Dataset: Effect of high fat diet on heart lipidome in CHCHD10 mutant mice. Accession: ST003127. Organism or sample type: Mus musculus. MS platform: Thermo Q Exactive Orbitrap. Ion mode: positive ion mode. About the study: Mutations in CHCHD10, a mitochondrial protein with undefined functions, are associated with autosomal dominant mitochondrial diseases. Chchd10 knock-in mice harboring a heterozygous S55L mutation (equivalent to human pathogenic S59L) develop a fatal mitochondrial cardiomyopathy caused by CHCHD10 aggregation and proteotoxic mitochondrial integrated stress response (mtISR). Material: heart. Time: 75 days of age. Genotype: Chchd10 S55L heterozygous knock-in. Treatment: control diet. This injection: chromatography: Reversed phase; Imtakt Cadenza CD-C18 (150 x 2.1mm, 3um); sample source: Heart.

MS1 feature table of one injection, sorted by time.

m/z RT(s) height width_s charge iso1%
359.1030 131 1.6e6 9 - -
317.0926 131 7.1e5 7 1 15
310.2006 134 6.0e5 8 1 16
286.2007 134 3.6e5 8 1 16
331.2044 134 2.8e5 7 1 22
445.1597 135 3.7e5 11 1 28
288.2163 138 3.3e5 7 1 18
615.4028 138 3.3e5 7 1 34
332.2425 140 2.8e6 10 1 20
399.1439 151 7.1e5 59 - -
309.2266 152 7.4e5 12 1 16
347.1826 152 5.1e5 11 1 19
358.2583 153 1.3e6 11 1 21
331.2087 153 3.1e5 11 1 15
282.1462 155 7.3e5 10 1 13
314.2321 155 2.8e5 13 1 20
287.2147 156 5.8e5 10 - -
367.2685 159 5.4e5 11 1 19
384.2949 161 1.1e6 11 1 21
316.2478 161 4.0e5 10 1 25
405.2243 161 3.5e5 10 1 23
384.2740 167 7.5e5 10 1 23
360.2738 168 4.6e6 10 1 21
442.3369 170 1.8e6 11 1 25
425.3103 172 4.6e5 11 1 23
266.1513 175 5.2e5 12 1 14
368.2792 177 4.1e5 10 1 26
500.3788 184 2.4e6 12 1 27
453.3681 185 3.3e5 11 1 25
583.2540 191 1.1e6 11 1 36
386.2892 193 4.2e6 12 1 25
646.4726 193 3.1e5 7 1 25
342.2631 194 4.5e5 8 - -
602.4456 196 3.4e5 12 - -
327.0072 197 1.2e6 8 - -
394.2682 197 6.8e5 10 1 32
751.5090 197 5.1e5 5 - -
414.2140 197 4.5e5 10 - -
421.3161 199 5.0e6 10 1 28
449.3476 199 3.9e6 10 1 30
